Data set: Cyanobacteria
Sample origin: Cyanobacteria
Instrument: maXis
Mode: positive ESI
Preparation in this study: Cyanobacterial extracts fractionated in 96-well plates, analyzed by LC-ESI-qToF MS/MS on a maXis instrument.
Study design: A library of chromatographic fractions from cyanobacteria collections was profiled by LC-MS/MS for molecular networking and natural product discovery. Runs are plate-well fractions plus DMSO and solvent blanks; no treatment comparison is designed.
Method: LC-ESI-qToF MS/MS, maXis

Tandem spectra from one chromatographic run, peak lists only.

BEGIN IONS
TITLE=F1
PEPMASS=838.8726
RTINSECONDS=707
226.951 100
173.079 84
566.887 30
158.963 30
702.866 23
430.914 22
634.866 21
686.436 16
498.898 15
362.924 13
735.554 13
107.973 12
770.850 11
703.545 11
129.992 10
306.143 10
364.146 10
195.097 10
265.982 10
301.208 10
174.082 9
180.115 9
END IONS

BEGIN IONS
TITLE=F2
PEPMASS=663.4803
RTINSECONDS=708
495.263 100
439.200 40
496.264 33
607.387 32
551.324 30
383.136 29
440.206 27
608.396 20
384.144 13
441.220 13
226.951 13
216.933 11
660.597 11
552.324 10
661.554 10
661.485 10
373.190 9
538.626 9
593.351 8
661.397 8
136.113 8
184.887 8
END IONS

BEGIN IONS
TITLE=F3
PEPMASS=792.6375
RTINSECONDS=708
130.159 100
136.112 34
131.163 24
226.951 19
685.429 13
463.280 11
131.143 9
134.100 8
125.111 7
757.771 7
539.037 6
675.958 6
430.924 6
463.774 6
130.096 6
371.170 6
727.456 6
106.884 6
336.931 6
362.930 6
451.323 6
668.348 6
END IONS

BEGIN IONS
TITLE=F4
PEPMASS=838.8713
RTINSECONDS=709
173.077 100
226.951 71
175.121 22
566.887 21
174.080 21
362.918 18
702.856 16
498.899 15
430.914 14
703.875 12
172.114 12
265.964 11
158.962 11
771.487 10
176.142 10
685.435 10
294.931 9
634.877 9
537.910 9
686.440 9
472.902 8
227.953 8
END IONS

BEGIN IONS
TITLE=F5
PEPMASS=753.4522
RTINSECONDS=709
685.434 100
686.437 59
687.444 12
688.434 10
94.064 8
751.537 7
226.950 7
420.259 7
751.503 7
158.969 6
261.139 6
299.081 6
153.130 6
710.439 6
378.034 6
609.440 6
750.528 5
751.668 5
282.935 5
419.720 5
610.904 5
335.195 5
END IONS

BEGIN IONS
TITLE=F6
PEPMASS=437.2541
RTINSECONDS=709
371.163 100
435.237 69
298.975 62
232.989 54
129.990 53
233.122 53
327.347 49
223.120 48
434.194 48
309.166 46
435.086 46
202.991 44
218.928 42
252.874 42
435.360 42
250.989 40
300.968 40
320.862 38
END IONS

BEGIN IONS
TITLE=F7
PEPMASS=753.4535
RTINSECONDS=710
685.432 100
686.438 48
687.443 11
751.528 10
94.063 9
419.245 9
226.952 8
688.444 7
308.054 6
231.106 5
396.928 5
512.682 5
548.988 5
242.918 5
277.032 5
583.091 5
379.928 4
401.947 4
611.520 4
384.176 4
323.005 4
430.907 4
END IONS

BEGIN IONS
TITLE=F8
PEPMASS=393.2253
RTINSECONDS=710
391.266 100
142.939 65
158.961 65
322.919 65
327.163 64
257.079 61
158.984 57
272.197 54
355.131 54
391.394 52
261.050 51
391.180 46
END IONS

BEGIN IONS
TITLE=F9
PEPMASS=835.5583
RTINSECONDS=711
173.079 100
226.950 39
685.427 15
175.123 11
362.929 11
174.082 9
430.915 9
634.877 9
176.145 8
702.866 6
566.897 6
265.960 6
313.147 5
772.506 5
701.417 5
171.095 5
305.239 4
171.061 4
178.144 4
367.210 4
578.632 4
266.964 4
END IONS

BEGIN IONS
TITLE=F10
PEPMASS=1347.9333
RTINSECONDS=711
685.434 100
686.436 63
687.442 20
651.860 9
226.952 8
362.925 7
1318.094 7
634.873 7
540.902 6
828.709 5
702.972 5
430.910 5
507.134 5
666.823 5
669.874 5
754.436 5
1068.777 5
804.723 5
158.967 5
664.446 5
691.000 4
515.888 4
END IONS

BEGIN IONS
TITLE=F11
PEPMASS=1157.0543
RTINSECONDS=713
494.565 100
495.569 47
496.571 47
226.949 15
430.916 14
498.903 14
362.926 11
158.962 11
441.959 10
773.515 10
480.952 10
567.035 9
702.861 9
881.959 9
744.863 9
1132.697 9
1129.344 9
456.841 9
479.173 8
248.104 8
265.960 8
426.197 8
END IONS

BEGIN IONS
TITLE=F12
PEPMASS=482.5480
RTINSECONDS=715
441.299 100
480.510 62
442.299 57
254.286 42
226.248 38
464.511 36
480.559 36
258.276 34
101.060 30
480.353 30
133.087 28
296.325 28
259.294 27
282.317 26
423.334 26
176.073 26
315.185 25
229.084 24
413.249 24
265.977 23
367.405 23
443.304 23
END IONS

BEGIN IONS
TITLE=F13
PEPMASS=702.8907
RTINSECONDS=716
430.915 100
226.950 67
158.962 49
362.926 39
498.900 26
566.898 21
495.265 16
634.858 14
698.976 11
431.918 10
371.164 9
227.958 9
432.917 9
663.457 9
273.263 9
430.207 8
681.460 7
295.952 7
700.642 7
210.185 7
295.976 7
557.494 7
END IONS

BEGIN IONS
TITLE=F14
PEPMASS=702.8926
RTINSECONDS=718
430.914 100
226.950 77
158.965 54
362.928 31
566.894 26
699.507 18
495.274 14
263.160 14
699.994 13
267.159 12
436.034 12
699.392 11
699.620 10
700.451 10
698.990 9
108.079 9
475.265 9
605.346 9
700.487 9
340.180 9
183.175 9
227.953 9
END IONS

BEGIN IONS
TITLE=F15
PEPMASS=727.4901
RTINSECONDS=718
685.433 100
686.437 57
687.436 13
226.949 7
725.566 7
498.931 5
592.822 5
352.907 5
688.441 5
252.881 5
724.662 5
158.969 5
349.175 4
371.148 4
725.467 4
208.167 4
146.961 4
323.134 4
643.566 4
121.062 4
150.126 4
209.047 4
END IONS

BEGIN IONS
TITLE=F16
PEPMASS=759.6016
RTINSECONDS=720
226.951 100
535.311 59
243.939 59
362.925 58
647.452 58
430.907 53
281.056 52
757.555 52
756.535 51
299.059 49
136.116 47
214.141 46
158.967 45
648.450 42
216.925 41
342.227 41
687.577 41
755.435 41
345.230 40
466.821 39
698.621 39
399.271 38
END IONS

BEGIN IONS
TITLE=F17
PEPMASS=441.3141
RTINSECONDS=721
438.228 100
371.161 57
439.224 37
399.253 35
438.496 33
315.166 32
312.123 31
439.511 30
341.190 29
439.144 29
295.182 28
373.114 27
347.163 26
END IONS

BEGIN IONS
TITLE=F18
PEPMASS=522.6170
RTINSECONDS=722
520.582 100
455.298 62
226.948 60
464.506 47
520.538 46
520.816 44
249.919 43
519.575 43
520.334 43
322.112 42
436.504 42
282.312 41
330.840 41
226.256 40
421.506 40
504.319 39
518.580 39
520.463 39
184.889 37
475.217 37
372.165 36
373.710 36
END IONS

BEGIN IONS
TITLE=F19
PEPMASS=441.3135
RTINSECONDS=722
135.002 100
275.103 95
439.238 94
438.494 84
438.240 82
371.154 74
218.917 61
378.336 58
216.931 54
284.289 52
184.898 51
372.165 51
399.240 51
435.768 51
438.360 51
253.236 49
265.973 46
316.158 45
439.335 42
399.200 41
439.497 36
END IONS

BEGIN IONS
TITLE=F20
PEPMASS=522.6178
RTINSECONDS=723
464.516 100
270.316 93
520.579 82
455.321 56
300.968 48
385.174 47
456.315 38
519.866 34
455.281 31
226.950 30
259.920 28
216.924 27
265.968 27
461.344 26
184.896 25
418.924 25
200.206 24
226.253 24
323.049 24
271.319 23
475.179 23
266.113 22
END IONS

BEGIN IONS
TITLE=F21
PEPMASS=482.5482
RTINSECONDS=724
441.300 100
480.508 49
254.284 32
226.948 28
226.254 26
442.305 25
97.106 23
216.176 20
281.943 18
216.097 17
329.143 16
348.998 16
240.265 16
296.994 16
480.557 16
247.130 16
394.906 16
415.259 15
258.282 15
271.260 15
274.139 15
304.969 15
END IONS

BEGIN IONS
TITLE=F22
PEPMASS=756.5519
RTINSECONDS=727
226.951 100
265.962 49
150.127 46
647.443 44
686.433 43
753.514 34
362.932 31
135.016 29
498.894 27
535.330 27
619.040 27
696.515 25
430.914 25
158.961 24
755.041 24
228.967 23
435.458 23
135.055 23
181.052 23
396.910 22
485.336 22
754.497 21
END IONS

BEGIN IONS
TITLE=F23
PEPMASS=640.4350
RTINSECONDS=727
226.951 100
510.559 86
638.628 75
638.684 75
172.125 74
504.919 72
283.268 69
175.952 67
282.309 66
271.152 65
471.344 65
363.916 62
104.992 61
283.057 61
495.275 61
312.293 59
372.162 59
506.941 59
135.116 56
471.103 56
472.178 56
370.931 55
END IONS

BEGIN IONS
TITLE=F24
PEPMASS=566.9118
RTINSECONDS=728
362.929 100
226.951 89
294.938 47
430.910 38
158.964 26
282.314 16
564.598 15
227.957 12
565.337 12
464.519 11
563.357 10
284.300 10
363.929 10
432.916 9
219.043 9
521.591 8
564.322 8
482.219 8
359.877 8
510.561 8
482.263 7
564.820 7
END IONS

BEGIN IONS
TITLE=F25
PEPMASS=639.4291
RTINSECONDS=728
226.952 100
284.267 77
283.261 76
150.128 65
129.986 56
597.490 52
569.314 51
637.387 43
345.172 41
163.121 39
407.413 39
360.269 39
552.862 38
369.835 37
636.474 37
158.965 36
363.940 36
595.496 36
165.014 35
371.187 35
439.148 35
521.580 35
END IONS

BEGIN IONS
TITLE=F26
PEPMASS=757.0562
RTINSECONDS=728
226.953 100
150.126 67
755.456 55
647.463 49
535.334 44
754.508 33
607.456 28
182.094 26
753.631 24
753.482 24
566.879 23
205.110 22
481.289 22
209.079 22
648.465 22
610.912 21
353.032 20
333.915 19
693.489 19
296.953 19
644.097 19
721.603 18
END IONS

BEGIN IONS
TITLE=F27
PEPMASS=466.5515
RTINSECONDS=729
226.952 100
463.274 79
464.290 77
463.783 51
265.961 50
243.937 46
158.963 41
192.949 32
169.091 30
114.051 29
155.112 28
318.675 28
150.127 27
215.124 27
256.954 27
294.944 27
316.243 26
440.947 26
149.025 25
149.131 25
244.123 25
312.039 25
END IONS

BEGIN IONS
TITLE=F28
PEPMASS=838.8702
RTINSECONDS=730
226.951 100
702.859 36
634.881 36
566.879 32
158.962 29
362.920 26
227.952 22
173.074 17
295.935 16
447.900 14
430.917 13
770.849 13
771.475 12
174.128 11
836.624 11
836.541 11
379.933 11
485.199 11
305.170 10
657.432 10
582.414 10
209.041 10
END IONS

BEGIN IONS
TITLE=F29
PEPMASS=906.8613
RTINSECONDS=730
226.951 100
430.913 31
702.859 25
904.565 22
770.853 22
634.879 21
362.929 21
294.935 14
903.561 14
490.196 13
227.952 12
759.565 11
566.886 10
124.090 10
158.965 9
904.695 9
158.018 9
722.297 9
343.849 8
148.958 8
357.081 8
605.287 8
END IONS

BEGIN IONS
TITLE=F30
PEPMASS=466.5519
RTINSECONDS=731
265.962 100
463.294 54
463.781 44
197.999 39
242.284 38
271.326 37
110.068 36
400.299 34
320.896 33
214.251 32
158.965 31
275.158 31
150.127 29
448.724 29
399.308 29
429.416 29
268.113 27
427.270 27
129.993 26
379.193 26
357.145 26
407.875 26
END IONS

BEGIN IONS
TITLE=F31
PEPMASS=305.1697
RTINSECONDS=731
303.144 100
288.168 48
153.052 44
303.104 43
259.096 42
218.917 38
232.992 34
263.054 33
172.099 33
285.136 30
207.964 29
290.918 29
END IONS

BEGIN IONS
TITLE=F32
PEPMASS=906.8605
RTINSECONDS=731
226.951 100
634.874 45
158.964 42
430.914 19
903.569 19
362.927 18
770.847 15
904.563 15
863.870 14
602.867 12
325.055 12
245.095 12
300.971 12
903.707 11
839.856 11
363.969 11
423.187 10
499.043 10
151.133 10
229.000 10
498.901 10
255.222 10
END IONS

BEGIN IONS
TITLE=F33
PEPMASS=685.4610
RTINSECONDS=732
683.432 100
362.931 19
175.955 14
683.556 12
135.002 11
269.131 9
107.052 9
367.925 9
226.951 9
270.982 9
551.170 9
682.557 9
683.603 9
107.970 9
619.466 9
651.945 9
531.063 8
683.637 8
213.952 8
617.313 8
301.089 8
461.332 8
END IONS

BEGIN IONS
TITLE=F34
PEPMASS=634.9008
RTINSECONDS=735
362.925 100
226.950 63
430.914 37
158.964 25
498.897 20
632.501 19
569.313 13
294.937 13
631.486 9
431.913 8
563.464 8
566.881 8
565.471 8
632.357 8
432.920 8
564.470 8
150.139 8
283.265 8
193.124 7
567.305 6
305.326 6
598.911 6
END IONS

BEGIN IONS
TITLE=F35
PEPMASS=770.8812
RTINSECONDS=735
226.951 100
430.915 53
362.931 42
634.879 33
498.899 30
566.888 30
265.959 15
158.964 14
499.905 12
301.984 10
702.856 9
294.291 9
294.959 9
227.950 9
108.077 8
363.927 8
633.499 8
201.015 8
226.037 8
728.595 8
383.206 8
229.964 7
END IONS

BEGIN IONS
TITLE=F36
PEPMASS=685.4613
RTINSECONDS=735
683.430 100
683.640 20
226.951 19
287.118 15
243.934 12
448.910 12
134.999 12
566.789 11
419.095 11
682.454 10
330.252 10
283.261 10
410.044 10
525.532 10
150.125 9
681.585 9
206.128 9
682.617 9
158.963 9
234.108 9
570.604 9
682.365 9
END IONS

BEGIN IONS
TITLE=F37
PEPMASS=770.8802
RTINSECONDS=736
226.952 100
498.898 58
430.915 50
566.885 38
362.927 36
158.964 32
634.872 15
567.897 11
499.903 11
769.044 10
302.997 9
401.947 9
768.101 8
656.871 8
749.481 8
702.860 8
707.901 8
177.113 8
532.888 8
227.960 7
605.944 7
639.861 7
END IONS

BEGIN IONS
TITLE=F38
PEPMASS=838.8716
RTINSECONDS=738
226.951 100
566.888 33
362.927 24
702.859 21
430.915 20
294.939 18
770.848 15
634.869 13
431.914 10
703.866 10
635.864 10
772.486 9
325.062 8
396.913 8
371.164 8
555.856 8
196.127 8
311.933 8
771.493 7
136.111 7
227.954 7
503.239 7
END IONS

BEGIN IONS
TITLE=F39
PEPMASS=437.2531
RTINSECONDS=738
371.162 100
386.368 50
304.902 47
226.952 45
369.154 45
332.154 43
216.928 42
124.041 41
373.129 39
158.957 38
320.868 38
321.170 37
394.206 36
265.957 35
393.196 35
435.303 32
END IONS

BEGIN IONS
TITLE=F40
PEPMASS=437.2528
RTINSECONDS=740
232.981 100
372.177 71
123.116 61
329.252 61
284.817 59
156.018 58
369.231 58
243.940 56
166.050 54
214.964 53
434.305 53
435.215 53
358.139 51
292.229 49
399.214 49
185.890 48
221.149 48
253.012 48
335.062 48
270.314 45
417.366 45
300.969 44
END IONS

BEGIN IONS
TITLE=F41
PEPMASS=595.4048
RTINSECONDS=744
525.280 100
226.955 91
506.561 86
216.921 76
362.928 75
553.451 71
493.557 66
170.097 62
422.876 59
457.858 59
294.938 56
158.960 55
254.262 55
256.275 55
226.253 52
300.964 52
357.107 52
593.643 52
393.047 49
563.364 49
178.131 48
320.861 48
END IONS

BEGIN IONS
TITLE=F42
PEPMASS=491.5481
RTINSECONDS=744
226.949 100
216.918 63
270.313 57
270.975 57
242.279 54
489.338 54
489.824 49
271.188 47
459.823 45
488.325 45
241.274 42
243.791 42
463.286 42
163.124 41
240.269 39
489.304 39
111.114 39
267.156 39
425.178 39
381.198 38
212.237 36
285.102 36
END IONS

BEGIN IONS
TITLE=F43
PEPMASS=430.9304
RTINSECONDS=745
226.952 100
227.950 9
158.961 8
429.246 6
429.320 6
287.129 5
345.161 5
364.995 5
397.727 5
362.926 5
228.964 5
311.290 5
193.127 5
227.084 5
417.281 5
294.944 4
429.286 4
203.912 4
428.235 4
158.013 4
295.087 4
159.965 4
END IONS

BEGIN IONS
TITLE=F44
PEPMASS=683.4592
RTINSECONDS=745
158.965 100
226.952 60
613.343 51
663.455 51
680.462 45
136.113 45
643.396 43
504.928 38
416.042 35
430.913 35
197.983 34
335.124 33
540.538 32
680.643 32
297.279 31
495.298 31
442.303 31
661.808 31
662.433 31
171.056 29
245.946 29
302.223 29
END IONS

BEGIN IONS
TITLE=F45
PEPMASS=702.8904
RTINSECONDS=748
430.913 100
226.952 55
362.928 40
498.900 28
158.963 24
566.891 20
294.942 7
432.912 6
486.264 6
569.325 6
495.563 6
634.875 5
291.189 5
363.935 5
500.951 5
567.895 5
631.509 5
156.991 4
298.914 4
122.100 4
364.918 4
570.860 4
END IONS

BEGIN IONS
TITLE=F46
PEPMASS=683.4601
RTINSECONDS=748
681.453 100
150.126 86
158.965 84
681.535 79
613.347 75
226.953 71
136.116 62
206.099 60
148.112 58
257.107 54
553.002 54
572.921 54
447.906 53
197.976 52
647.328 52
311.304 51
442.298 49
594.963 49
371.173 48
563.397 48
300.968 47
413.342 47
END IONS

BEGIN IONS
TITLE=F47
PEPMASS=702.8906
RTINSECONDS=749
430.912 100
226.951 48
362.926 36
566.886 22
158.964 20
498.904 19
227.954 18
294.935 15
634.868 10
431.913 6
569.313 5
699.745 5
594.331 5
700.396 5
200.116 5
363.061 5
363.926 5
515.851 5
161.979 5
271.086 5
282.945 5
150.124 4
END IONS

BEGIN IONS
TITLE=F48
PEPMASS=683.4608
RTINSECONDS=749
226.952 100
466.532 56
158.962 48
227.954 44
243.937 41
392.911 41
301.209 40
311.297 40
325.067 37
369.907 37
420.893 35
615.389 35
135.002 34
681.402 34
437.185 34
498.802 34
151.133 33
466.112 33
170.089 32
265.097 32
287.145 32
342.846 32
END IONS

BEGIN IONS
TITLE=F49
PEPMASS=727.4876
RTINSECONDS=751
226.954 100
725.628 92
685.427 89
686.447 81
623.378 74
186.911 71
442.314 65
265.973 64
256.961 62
497.372 62
725.474 55
469.913 54
385.167 52
507.146 52
725.509 52
690.445 51
723.618 51
453.877 49
532.861 49
161.081 48
269.251 48
367.332 48
END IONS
